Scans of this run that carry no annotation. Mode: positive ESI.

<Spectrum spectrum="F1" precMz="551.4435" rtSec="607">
<mzs>111.038 184.992 252.872 265.956 273.146 325.332 334.177 345.919 350.903 356.215 372.247 419.957 478.282 481.256 482.274 493.271 511.237 532.515 533.514 548.347 548.855 549.372</mzs>
<intensities>62 56 55 67 68 68 56 68 56 66 70 74 58 82 70 63 68 100 100 67 56 78</intensities>
</Spectrum>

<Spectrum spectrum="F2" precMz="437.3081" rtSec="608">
<mzs>137.138 218.902 232.894 286.227 297.958 299.007 310.157 312.298 320.860 321.861 397.199 406.705 426.712 435.284</mzs>
<intensities>78 62 100 80 70 88 60 60 55 68 62 72 82 77</intensities>
</Spectrum>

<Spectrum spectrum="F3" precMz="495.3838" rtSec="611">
<mzs>90.980 129.054 148.127 166.081 169.043 181.134 214.109 226.952 242.283 246.005 270.315 358.980 362.926 407.033 429.906 456.307 463.776 489.807 492.554 493.276 493.549 495.382</mzs>
<intensities>20 17 20 20 20 18 17 100 21 17 17 17 35 21 17 18 21 26 23 20 23 21</intensities>
</Spectrum>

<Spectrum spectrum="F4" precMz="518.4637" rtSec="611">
<mzs>119.033 249.069 268.304 271.304 297.305 305.130 306.130 323.787 361.195 361.250 362.198 417.261 418.253 431.785 473.316 473.528 474.321 475.327 480.520 485.786 515.560 516.378</mzs>
<intensities>12 21 10 10 14 59 11 11 27 10 25 25 14 13 100 13 18 10 11 15 10 14</intensities>
</Spectrum>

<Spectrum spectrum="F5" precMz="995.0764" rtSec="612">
<mzs>203.180 226.956 313.170 324.948 417.240 445.281 494.562 494.823 495.303 496.305 518.442 520.572 522.597 523.600 524.608 567.331 604.553 604.773 691.908 708.466 744.878 991.609</mzs>
<intensities>8 12 9 9 8 9 8 9 11 13 11 19 100 53 14 10 9 8 8 10 9 11</intensities>
</Spectrum>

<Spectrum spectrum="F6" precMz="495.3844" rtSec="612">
<mzs>139.083 157.082 158.965 167.033 226.950 242.284 289.900 294.949 310.026 312.314 315.197 344.246 362.924 364.889 381.808 395.771 437.251 453.790 488.821 492.549 493.362 493.562</mzs>
<intensities>18 26 34 19 100 34 17 25 17 18 17 20 35 18 21 20 18 31 22 43 30 48</intensities>
</Spectrum>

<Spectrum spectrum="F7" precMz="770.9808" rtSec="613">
<mzs>158.960 172.117 184.124 184.883 226.951 227.953 294.956 316.201 337.940 350.246 362.925 413.270 423.268 467.545 566.892 588.558 634.875 635.884 702.872 742.619 767.526 768.526</mzs>
<intensities>25 17 17 17 100 22 17 15 20 16 39 14 15 19 21 16 27 16 15 15 22 38</intensities>
</Spectrum>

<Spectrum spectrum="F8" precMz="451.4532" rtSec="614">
<mzs>119.084 157.087 173.079 198.151 209.075 259.088 264.082 267.098 301.145 374.140 378.339 382.834 393.209 408.852 413.269 419.257 434.214 448.291 448.767 449.198 449.253 449.280</mzs>
<intensities>66 65 69 69 56 71 60 87 61 71 63 69 56 56 84 100 56 90 66 45 55 58</intensities>
</Spectrum>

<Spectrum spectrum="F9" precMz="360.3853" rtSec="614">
<mzs>156.987 158.965 196.206 226.071 226.947 245.066 305.144 317.146 318.118</mzs>
<intensities>32 100 32 30 93 38 29 44 35</intensities>
</Spectrum>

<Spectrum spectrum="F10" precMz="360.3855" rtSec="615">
<mzs>121.104 143.032 158.964 226.952 235.902 275.108 291.884 301.138 305.156 306.124 313.683 358.191</mzs>
<intensities>31 31 97 100 33 27 24 34 44 29 30 26</intensities>
</Spectrum>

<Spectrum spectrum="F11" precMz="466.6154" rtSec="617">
<mzs>135.006 197.193 202.023 212.243 226.949 265.965 268.954 271.076 277.144 288.829 307.863 321.861 336.178 421.295 423.225 423.262 423.299 427.288 452.521 463.274 463.782 464.290</mzs>
<intensities>26 34 33 29 56 38 32 25 25 29 34 27 25 29 24 32 24 45 30 33 100 26</intensities>
</Spectrum>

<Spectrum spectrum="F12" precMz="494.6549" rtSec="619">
<mzs>152.030 158.962 226.952 227.028 242.284 270.086 270.313 289.927 294.931 305.262 308.878 316.786 362.922 371.195 379.828 381.804 389.246 405.853 453.786 492.234 492.550 492.812</mzs>
<intensities>30 46 45 28 39 29 31 28 57 28 30 29 52 28 28 30 31 30 34 31 100 30</intensities>
</Spectrum>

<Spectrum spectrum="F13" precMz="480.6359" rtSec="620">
<mzs>129.990 177.124 201.109 227.262 228.265 229.231 254.298 256.296 273.942 276.153 311.186 311.345 311.798 315.155 328.169 330.245 354.373 360.316 414.772 415.323 466.397 478.258</mzs>
<intensities>100 77 75 73 67 67 63 65 67 72 93 63 70 72 92 70 73 67 73 80 70 87</intensities>
</Spectrum>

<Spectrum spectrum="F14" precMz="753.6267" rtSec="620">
<mzs>195.116 225.176 226.950 271.078 309.977 326.700 345.019 379.797 388.297 430.910 446.797 454.773 505.389 540.891 567.438 595.806 620.932 634.888 710.522 738.528 739.548 750.009</mzs>
<intensities>58 60 86 56 56 62 71 56 62 100 59 65 60 99 58 60 59 67 56 92 56 56</intensities>
</Spectrum>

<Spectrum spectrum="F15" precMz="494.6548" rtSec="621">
<mzs>142.059 185.892 219.924 226.952 226.988 259.114 270.318 271.317 315.674 349.170 361.793 362.923 425.136 441.254 453.787 463.286 463.774 471.814 491.289 492.173 492.316 492.546</mzs>
<intensities>16 17 18 100 24 17 40 19 21 17 18 40 19 19 17 20 18 18 21 17 18 26</intensities>
</Spectrum>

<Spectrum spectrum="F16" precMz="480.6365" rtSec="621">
<mzs>150.984 188.104 238.250 240.290 242.284 254.280 256.265 258.273 259.310 270.310 284.301 373.094 381.325 410.693 414.970 418.341 439.275 448.767 464.515 465.534 477.337 478.410</mzs>
<intensities>48 54 42 63 89 100 69 43 58 66 53 47 47 75 42 48 47 43 42 49 45 48</intensities>
</Spectrum>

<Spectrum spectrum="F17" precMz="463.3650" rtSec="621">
<mzs>127.149 149.100 149.134 153.128 155.067 156.070 199.097 226.957 350.882 362.183 375.207 393.205 394.275 395.145 399.269 415.181 427.318 427.877 460.788 461.121 461.318 461.481</mzs>
<intensities>83 86 68 83 62 71 54 80 57 86 69 77 57 77 57 66 57 66 58 58 100 69</intensities>
</Spectrum>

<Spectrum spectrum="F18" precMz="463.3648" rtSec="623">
<mzs>120.989 127.145 158.964 189.087 189.145 220.932 226.949 240.919 255.845 299.184 325.062 325.108 326.883 377.204 389.214 393.206 397.247 401.315 404.290 455.324 460.291 461.044</mzs>
<intensities>44 57 100 76 48 35 54 39 47 36 50 46 40 36 44 36 45 39 38 49 59 42</intensities>
</Spectrum>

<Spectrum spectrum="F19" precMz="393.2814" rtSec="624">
<mzs>117.068 149.024 158.964 226.953 238.093 257.078 270.210 287.115 336.205 363.847 390.255 391.191 391.309</mzs>
<intensities>80 66 69 100 72 70 72 69 62 66 70 64 59</intensities>
</Spectrum>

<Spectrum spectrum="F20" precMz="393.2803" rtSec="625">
<mzs>120.988 149.022 158.967 186.992 189.052 212.041 226.955 237.102 256.958 277.739 293.226 314.343 333.202 344.789 350.271 362.695 391.225 391.328 391.739</mzs>
<intensities>56 100 68 57 52 62 65 46 39 54 44 56 47 53 54 53 47 80 76</intensities>
</Spectrum>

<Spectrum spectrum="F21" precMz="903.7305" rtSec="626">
<mzs>200.960 226.950 362.925 410.181 411.088 423.345 431.937 481.553 493.220 495.585 498.908 499.154 519.241 563.057 566.879 634.873 766.513 771.140 773.800 849.809 899.636 901.600</mzs>
<intensities>10 100 8 9 9 8 8 8 8 13 7 8 7 8 14 12 8 7 8 8 11 13</intensities>
</Spectrum>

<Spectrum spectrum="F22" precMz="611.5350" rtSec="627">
<mzs>142.938 200.952 226.952 243.177 270.978 311.292 377.257 413.270 420.881 430.916 447.904 452.366 531.533 538.432 541.331 571.305 573.300 591.297 608.403 608.947 609.357 609.397</mzs>
<intensities>100 26 39 29 36 24 24 23 26 26 23 24 26 26 27 71 22 32 35 51 28 42</intensities>
</Spectrum>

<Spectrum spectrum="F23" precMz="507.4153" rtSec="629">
<mzs>132.981 155.068 184.893 185.892 220.932 221.136 256.264 270.319 284.297 304.977 306.900 364.315 407.241 437.239 438.267 439.284 442.304 459.220 484.268 505.325 505.366 505.424</mzs>
<intensities>41 56 49 43 51 45 100 47 43 51 52 51 53 77 48 42 43 52 52 51 71 43</intensities>
</Spectrum>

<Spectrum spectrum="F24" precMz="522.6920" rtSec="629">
<mzs>142.939 144.943 184.885 203.084 221.133 316.184 320.867 347.191 360.414 388.856 397.887 410.697 415.177 431.784 455.197 455.308 464.529 466.405 481.523 503.291 520.582 522.691</mzs>
<intensities>71 41 41 39 40 56 41 51 44 65 43 39 43 45 54 46 50 41 41 62 100 53</intensities>
</Spectrum>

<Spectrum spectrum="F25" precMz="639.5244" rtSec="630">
<mzs>142.939 151.106 164.920 199.058 201.166 228.960 275.264 307.258 325.217 355.253 409.412 434.837 567.300 568.438 569.305 571.314 572.326 594.296 604.834 636.337 636.503 637.509</mzs>
<intensities>28 28 100 30 36 34 32 31 32 30 31 29 29 33 41 35 57 28 33 31 46 28</intensities>
</Spectrum>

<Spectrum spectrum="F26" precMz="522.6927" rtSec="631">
<mzs>107.047 125.138 184.890 216.918 270.314 282.281 302.308 310.202 320.861 343.295 356.109 369.193 372.177 386.860 388.849 393.214 457.276 492.284 506.522 520.340 520.580 521.167</mzs>
<intensities>21 21 30 21 79 21 17 23 24 21 20 17 22 17 30 21 17 21 18 21 100 20</intensities>
</Spectrum>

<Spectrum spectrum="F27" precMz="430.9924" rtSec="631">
<mzs>123.081 133.085 158.965 167.032 200.980 222.147 226.952 226.980 227.960 252.875 294.941 311.293 327.201 328.148 360.875 366.133 367.280 414.351 428.302 428.735 429.163 429.315</mzs>
<intensities>8 8 11 7 6 6 100 7 15 12 9 12 7 8 6 6 6 6 6 9 6 22</intensities>
</Spectrum>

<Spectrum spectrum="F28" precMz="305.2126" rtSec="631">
<mzs>75.103 90.883 123.061 264.165 303.089 303.128 303.150 303.187</mzs>
<intensities>63 56 60 56 39 71 100 65</intensities>
</Spectrum>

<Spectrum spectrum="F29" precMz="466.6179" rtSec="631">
<mzs>108.083 137.972 177.114 197.981 230.936 242.284 252.878 265.965 270.322 297.178 311.352 357.143 375.879 390.307 393.202 426.344 427.283 445.793 463.310 463.724 463.785 464.292</mzs>
<intensities>46 58 38 77 51 54 38 87 43 39 70 51 50 43 40 56 72 42 81 40 100 51</intensities>
</Spectrum>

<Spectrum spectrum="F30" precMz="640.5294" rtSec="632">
<mzs>120.089 142.942 158.960 164.924 175.117 262.141 298.910 389.353 401.715 411.361 413.659 432.852 437.181 447.909 508.956 571.313 573.522 598.495 611.424 637.394 637.513 638.504</mzs>
<intensities>46 42 41 93 45 42 42 42 46 77 50 45 52 50 49 48 57 42 100 53 76 67</intensities>
</Spectrum>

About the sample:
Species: Cyanobacteria
Instrument: maXis
Preparation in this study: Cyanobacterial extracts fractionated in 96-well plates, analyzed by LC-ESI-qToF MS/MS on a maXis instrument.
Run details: method: LC-ESI-qToF MS/MS, maXis
Project: Cyanobacteria
